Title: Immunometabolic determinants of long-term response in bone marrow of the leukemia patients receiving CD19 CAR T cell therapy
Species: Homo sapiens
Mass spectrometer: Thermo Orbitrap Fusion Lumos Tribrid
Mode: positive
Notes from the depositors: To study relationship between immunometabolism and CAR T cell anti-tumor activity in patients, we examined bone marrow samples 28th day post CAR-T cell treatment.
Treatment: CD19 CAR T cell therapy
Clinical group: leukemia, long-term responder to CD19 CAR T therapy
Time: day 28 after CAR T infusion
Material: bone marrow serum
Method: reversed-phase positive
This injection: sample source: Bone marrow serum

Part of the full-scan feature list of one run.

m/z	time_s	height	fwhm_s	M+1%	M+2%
135.0028	90	1.2e6	2	-	-
158.1539	90	1.1e6	3	-	-
371.0088	90	9.5e5	2	-	-
174.9915	90	9.4e5	4	-	-
148.0427	90	8.2e5	2	-	-
242.9979	91	5.3e6	4	-	-
233.9822	91	3.6e6	3	5	-
141.9585	91	3.1e6	9	-	-
313.0239	91	2.7e6	3	-	-
314.0231	91	2.6e6	3	-	-
128.9507	91	2.0e6	4	-	-
270.9927	91	2.0e6	3	-	-
244.9938	91	2.0e6	3	-	-
205.0286	91	1.7e6	3	-	-
130.9663	91	1.2e6	5	-	-
140.9869	91	1.2e6	4	-	-
215.0029	91	1.2e6	3	-	-
168.9814	91	9.5e5	5	-	-
190.9831	91	8.8e5	3	-	-
216.9987	91	7.9e5	3	-	-
144.9776	91	5.7e5	3	-	-
116.9661	91	4.0e6	11	-	-
142.9818	91	2.2e6	5	-	-
188.9873	91	2.2e6	4	-	-
198.9716	91	8.2e5	5	-	-
169.9805	91	7.7e5	4	-	-
337.0009	91	7.2e5	3	-	-
171.9765	91	6.6e5	5	-	-
113.9636	92	2.1e6	10	-	-
310.1499	92	6.6e5	6	-	-
212.0035	92	6.3e5	8	-	-
421.0396	93	1.5e6	3	13	-
340.0024	93	1.3e6	4	13	-
137.9868	94	1.9e6	5	-	-
349.0182	94	1.1e6	5	13	51
131.0307	94	8.2e5	6	-	-
241.0234	94	1.2e6	7	-	-
132.0369	94	1.0e6	3	-	-
248.1493	94	8.6e5	3	-	-
446.0231	95	1.4e6	6	41	-
197.0594	95	1.2e6	6	-	-
131.0310	95	9.1e5	5	-	-
459.0102	95	7.2e5	6	26	-
292.0055	95	7.1e5	6	-	-
218.0352	95	5.9e5	6	-	-
278.5725	95	1.0e6	5	23	-
278.6455	96	4.3e6	3	31	-
574.2941	96	2.7e6	3	25	-
295.9765	96	1.3e6	6	-	-
126.0914	96	5.9e5	14	-	-
402.0333	96	5.9e5	5	-	-
229.1548	96	4.4e6	3	11	-
523.7322	96	3.5e6	2	44	-
523.9829	96	3.4e6	2	-	-
437.0282	96	2.6e6	5	19	-
137.9868	96	2.0e6	2	-	-
541.7421	96	1.7e6	2	-	-
140.9820	96	1.5e6	7	13	-
433.5953	96	1.4e6	2	-	-
541.4916	96	1.3e6	2	76	-
433.7961	96	9.5e5	3	-	-
141.0151	96	9.2e5	6	-	-
132.0370	96	8.9e5	3	-	-
139.0026	96	8.5e5	6	-	-
524.4841	96	7.9e5	2	-	-
151.0540	96	5.9e5	6	-	-
180.1020	96	5.7e5	2	-	-
210.0608	97	2.9e6	5	9	-
433.0031	97	2.8e6	5	17	7
441.9980	97	1.5e6	5	36	-
129.0182	97	1.3e6	6	-	-
433.3948	97	1.3e6	2	-	-
179.0489	97	1.2e6	6	-	-
123.0804	97	1.0e6	3	-	-
312.1114	97	8.1e5	2	-	-
454.9851	97	7.3e5	6	20	-
428.9780	97	7.0e5	3	-	-
175.0237	97	6.7e5	5	-	-
187.0019	97	6.1e5	6	-	-
398.0080	97	6.1e5	6	-	-
182.9768	97	5.8e5	5	-	-
175.0479	98	2.1e6	3	-	-
307.0835	98	1.8e6	2	-	-
154.0628	98	1.4e6	2	-	-
247.0076	98	9.6e5	11	-	-
241.1548	98	6.8e5	10	-	-
291.9515	98	5.8e5	6	-	-
323.1694	98	3.4e6	2	33	-
107.0604	98	1.1e6	2	-	-
194.1175	98	1.1e6	6	-	-
108.0444	98	1.1e6	2	-	-
129.0521	98	7.9e5	3	-	-
248.1493	99	3.9e6	2	-	-
138.9860	99	1.9e6	9	-	-
153.9978	99	6.9e5	36	-	-
148.0969	99	6.7e5	2	-	-
192.0689	99	6.4e5	2	-	-
113.0346	99	4.9e6	2	-	-
121.0648	99	2.8e6	2	-	-
204.0631	99	2.8e6	3	10	-
118.0651	99	1.8e6	2	-	-
137.0597	99	1.8e6	2	-	-
227.9984	99	1.5e6	3	-	-
245.0770	99	1.2e6	2	-	-
202.1186	99	9.9e5	5	-	-
267.0589	99	9.8e5	2	-	-
183.0788	99	8.0e5	2	-	-
183.0773	99	6.9e5	3	-	-
152.0319	99	6.6e5	3	-	-
367.0253	99	6.4e5	2	-	-
107.0490	99	6.3e5	3	-	-
387.0549	99	5.8e5	2	-	-
288.1896	100	3.8e6	2	10	-
344.1339	100	1.3e6	4	19	-
326.1236	100	8.0e5	3	-	-
425.0826	100	5.7e5	2	-	-
310.1714	100	5.7e5	3	-	-
217.1047	101	1.5e6	22	-	-
188.1282	101	1.2e6	3	-	-
173.0785	101	8.2e5	23	-	-
151.0965	101	7.3e5	17	-	-
138.9860	102	2.4e6	3	-	-
280.1391	102	6.3e5	3	-	-
190.9931	103	1.8e6	11	-	-
200.1282	103	1.8e6	3	10	-
217.9596	104	7.8e5	6	-	-
138.9860	104	2.3e6	3	-	-
128.9508	104	1.0e6	7	-	-
151.0965	104	7.4e5	20	-	-
137.9869	105	2.6e6	10	-	-
322.0770	105	2.5e6	4	14	-
113.9637	105	2.3e6	38	-	-
140.9820	105	2.0e6	13	9	-
162.9982	105	1.6e6	22	-	-
344.0588	105	9.8e5	4	13	-
130.0079	105	9.0e5	20	-	-
171.1128	106	4.5e6	3	9	-
132.1018	107	1.6e6	2	-	-
128.9507	107	1.0e6	2	-	-
196.1783	107	6.4e5	3	-	-
329.0199	107	1.1e6	4	11	-
201.9905	107	7.7e5	4	-	-
283.0577	108	4.5e6	3	8	-
202.9967	108	4.0e6	5	-	-
420.0742	108	2.1e6	3	17	-
316.0329	108	1.8e6	3	-	-
405.1095	108	1.6e6	3	14	-
202.0325	108	1.6e6	6	-	-
305.0427	108	1.5e6	3	-	-
306.0422	108	1.4e6	3	-	-
244.0234	108	1.4e6	6	-	-
267.0802	108	1.3e6	3	13	-
167.0229	108	1.2e6	3	-	-
226.0129	108	1.2e6	5	-	-
429.0897	108	1.0e6	3	19	-
218.0049	108	9.3e5	5	-	-
411.0794	108	7.3e5	3	-	-
491.0171	108	7.1e5	3	32	41
325.0486	108	6.5e5	3	-	-
287.0796	108	6.4e5	3	-	-
202.0006	108	6.3e5	5	-	-
221.0075	108	5.7e5	5	-	-
299.0303	108	8.9e5	3	-	-
126.0913	108	6.2e5	13	-	-
287.0181	108	5.9e5	3	30	-
138.9860	111	2.1e6	3	-	-
128.9507	111	1.1e6	4	-	-
116.0706	111	6.5e5	21	-	-
137.9869	112	2.5e6	6	2	-
140.9820	112	1.9e6	3	-	-
141.9586	114	2.7e6	17	5	-
137.9869	114	2.7e6	10	2	-
138.9860	114	2.5e6	12	-	-
130.0080	115	9.5e5	5	-	-
182.9852	115	7.4e5	154	-	-
149.0233	115	6.8e5	65	-	-
170.9768	115	6.1e5	202	-	-
128.9508	116	1.1e6	9	-	-
139.9872	117	5.7e5	25	-	-
125.9862	118	1.3e6	14	-	-
130.9665	119	8.3e5	14	-	-
240.0729	120	8.7e5	5	12	-
226.0937	121	3.4e6	4	9	-
184.9925	121	2.8e6	5	3	26
152.0567	121	2.5e6	5	6	-
212.9873	121	1.5e6	5	-	-
357.0665	121	1.0e6	3	18	-
299.0243	121	8.9e5	3	-	-
271.0293	121	7.5e5	3	-	-
203.9715	121	6.3e5	5	-	-
276.1442	123	7.9e5	10	-	-
126.1365	124	2.0e6	52	-	-
154.0838	124	8.5e5	5	-	-
456.2184	124	7.5e5	4	32	-
325.1239	124	7.1e5	4	-	-
167.1630	127	3.8e6	5	7	-
140.9820	127	2.2e6	12	-	-
125.9862	129	1.2e6	7	-	-
138.9861	130	2.6e6	28	-	-
130.9664	130	7.9e5	13	-	-
149.0233	130	6.5e5	52	9	-
140.9820	130	2.2e6	7	-	-
145.0495	131	7.3e5	12	-	-
162.9981	131	7.2e5	87	-	-
159.1128	132	7.2e5	6	-	-
128.9508	133	1.2e6	19	-	-
130.0080	134	9.6e5	26	-	-
137.0458	134	7.6e5	3	-	-
145.0495	134	6.5e5	3	-	-
184.9925	136	1.6e6	5	-	-
212.9873	136	7.3e5	5	-	-
145.0495	136	7.1e5	6	-	-
125.9862	137	1.2e6	3	-	-
276.1442	143	1.2e6	11	-	-
294.1551	143	1.3e6	13	-	-
151.0965	144	7.1e5	18	9	-
139.9872	144	6.8e5	68	-	-
130.9664	144	7.7e5	11	-	-
140.9820	145	2.3e6	11	-	-
113.9637	145	2.2e6	19	-	-
128.9507	145	1.1e6	8	-	-
153.0658	145	2.2e6	3	-	-
132.1019	146	2.0e6	3	-	-
141.9586	146	3.6e6	37	-	-
130.0079	146	9.3e5	9	-	-
145.0495	146	7.1e5	8	-	-
128.0192	146	5.7e5	41	-	-
151.0965	147	6.4e5	3	-	-
153.0659	149	5.1e6	3	8	-
125.9862	150	1.6e6	11	-	-
151.0965	150	8.6e5	4	-	-
140.9820	152	2.1e6	7	9	-
116.9663	152	4.6e6	4	-	-
130.0079	153	8.5e5	3	-	-
145.0495	153	7.1e5	14	-	-
128.9507	155	1.3e6	26	-	-
156.9975	156	1.0e6	6	9	23
203.0030	156	8.6e5	6	-	-
357.0670	156	8.3e5	13	22	-
184.9925	157	3.3e6	6	3	11
212.9873	157	5.9e5	6	-	-
151.0965	158	8.0e5	10	-	-
140.9820	159	2.0e6	4	-	-
141.9586	160	3.7e6	9	-	-
130.0079	160	9.4e5	6	-	-
116.9663	161	4.8e6	3	-	-
140.9819	163	2.4e6	2	-	-
113.9637	163	2.2e6	87	-	-
153.1274	163	8.9e5	123	-	-
130.9664	163	8.4e5	39	-	-
153.9978	163	6.1e5	56	-	-
128.0192	163	5.7e5	15	-	-
130.0079	163	9.5e5	3	-	-
125.9862	164	1.6e6	12	-	-
141.9586	164	3.7e6	16	-	-
120.0236	164	5.6e5	110	-	-
145.0495	165	7.0e5	4	-	-
262.1650	169	7.7e5	5	15	-
145.0495	169	7.1e5	3	-	-
145.0495	171	7.8e5	2	-	-
128.0192	171	5.7e5	6	13	-
125.9862	174	1.5e6	3	-	-
172.9771	174	5.7e5	45	-	-
140.9820	174	2.2e6	12	-	-
151.0965	176	7.6e5	12	11	-
141.9586	178	4.0e6	31	-	-
137.9869	178	2.9e6	123	2	-
138.9861	178	2.6e6	55	-	-
140.9820	178	2.3e6	15	-	-
125.9862	178	1.7e6	5	4	-
130.0079	178	9.4e5	4	-	-
200.9720	178	6.0e5	195	-	-
128.0192	178	5.7e5	4	-	-
145.0495	179	7.2e5	10	-	-
130.0079	183	8.7e5	4	-	-
145.0495	183	8.2e5	3	-	-
128.0192	183	6.1e5	10	-	-
126.1365	183	1.6e6	68	-	-
151.0965	183	8.1e5	5	7	-
130.0079	186	8.8e5	3	-	-
125.9862	186	1.7e6	16	-	-
149.0233	186	6.5e5	57	-	-
145.0495	186	6.5e5	2	-	-
130.0079	188	8.4e5	2	-	-
130.0079	190	8.4e5	3	-	-
151.0965	191	8.2e5	6	-	-
140.9820	192	2.1e6	2	-	-
145.0495	192	7.6e5	11	8	-
140.9820	194	2.2e6	4	-	-
130.0079	195	8.8e5	4	-	-
151.0965	196	7.7e5	11	-	-
128.0192	198	6.5e5	4	-	-
128.9507	199	1.1e6	8	-	-
140.9820	200	2.4e6	4	-	-
125.9862	200	1.7e6	12	-	-
110.0087	203	6.0e5	120	-	-
140.9820	205	2.0e6	5	-	-
145.0495	205	7.7e5	17	-	-
128.9507	207	1.1e6	7	-	-
135.9454	207	5.9e5	52	-	-
125.9862	208	1.7e6	6	-	-
151.0965	208	1.0e6	11	-	-
173.0785	208	1.0e6	11	-	-
125.9862	215	1.6e6	7	4	-
130.0079	215	8.5e5	11	-	-
128.9507	216	9.9e5	6	-	-
135.9453	218	6.2e5	9	-	-
140.9820	218	2.0e6	5	-	-
145.0495	218	7.5e5	9	-	-
209.0921	219	3.1e6	6	11	-
192.0656	219	1.3e6	6	10	-
151.0965	222	7.4e5	6	-	-
128.9507	222	9.0e5	4	-	-
141.9586	224	3.8e6	31	-	-
145.0495	224	7.4e5	7	-	-
138.9861	225	2.4e6	24	-	-
140.9820	225	2.0e6	3	10	-
135.9454	225	6.8e5	7	-	-
128.0192	225	6.7e5	16	-	-
130.0079	226	8.2e5	5	-	-
151.0965	226	8.0e5	3	-	-
126.9505	226	6.9e5	71	-	-
128.9507	226	1.0e6	5	-	-
135.9453	228	7.1e5	3	-	-
140.9820	229	2.2e6	3	-	-
125.9862	229	1.6e6	9	3	-
126.9505	229	6.7e5	2	-	-
135.9453	231	7.7e5	4	-	-
367.1501	231	6.5e5	6	19	-
128.0192	231	6.1e5	5	13	-
117.9661	233	6.3e5	94	-	-
128.9507	234	9.3e5	3	-	-
145.0495	234	8.0e5	4	-	-
115.9700	234	6.5e5	7	-	-
140.9820	237	1.9e6	8	-	-
126.9505	237	7.9e5	13	-	-
125.9862	238	1.6e6	11	-	-
128.0192	239	6.4e5	4	-	-
141.9586	240	3.5e6	3	-	-
140.9820	240	2.0e6	8	-	-
115.9700	240	6.7e5	7	-	-
145.0495	240	7.8e5	7	10	-
122.0874	242	9.5e5	3	-	-
128.9507	243	1.1e6	15	-	-
126.1364	244	1.2e6	9	-	-
149.0597	245	7.8e5	5	-	-
131.0485	248	1.4e6	3	-	-
110.0087	248	6.3e5	11	-	-
137.9868	248	2.6e6	7	-	-
138.9860	248	2.5e6	16	7	-
126.9505	248	9.7e5	7	-	-
374.0989	248	9.0e5	11	-	-
167.0809	248	8.3e5	3	-	-
128.0192	248	8.0e5	11	-	-
118.9426	248	6.3e5	47	-	-
143.0338	248	6.2e5	127	-	-
189.0716	249	1.8e6	6	12	-
114.9711	249	9.3e5	128	-	-
118.0652	249	7.0e5	7	-	-
126.0913	249	6.7e5	133	-	-
125.9862	249	1.6e6	4	-	-
108.0524	249	1.2e6	3	-	-
107.0491	249	9.4e5	6	-	-
141.9586	250	3.5e6	3	5	-
132.0524	250	3.4e6	4	8	-
135.9453	250	8.8e5	5	-	-
168.0863	250	8.7e5	6	-	-
119.0685	250	7.2e5	4	-	-
159.9691	250	6.6e5	185	-	-
131.0491	250	3.0e6	6	-	-
150.0631	250	2.3e6	6	8	-
149.0597	250	2.0e6	7	-	-
113.9636	250	1.7e6	2	-	-
104.0575	250	1.7e6	4	-	-
188.0683	250	1.5e6	6	-	-
297.0827	250	1.1e6	178	-	-
103.0542	250	1.1e6	6	-	-
149.0233	250	7.3e5	24	-	-
178.2907	250	7.0e5	3	-	-
117.9661	250	6.7e5	9	-	-
153.1274	251	8.2e5	9	-	-
121.0880	252	1.7e6	7	-	-
167.1008	252	7.5e5	6	-	-
167.0984	253	1.8e6	5	-	-
126.9504	253	8.7e5	3	-	-
145.0495	253	8.1e5	12	-	-
145.0495	255	6.8e5	3	-	-
122.0874	256	1.8e6	4	-	-
138.9860	256	2.0e6	7	6	-
135.9453	257	8.4e5	6	-	-
140.9820	262	1.9e6	8	8	-
135.9453	262	9.9e5	5	-	-
153.1274	262	9.4e5	51	-	-
141.9586	263	3.6e6	25	-	-
114.9710	263	9.6e5	13	-	-
130.0079	263	8.1e5	11	-	-
128.0192	263	6.4e5	5	-	-
118.9426	263	5.7e5	36	-	-
125.9862	263	1.7e6	23	-	-
126.1364	263	1.3e6	16	-	-
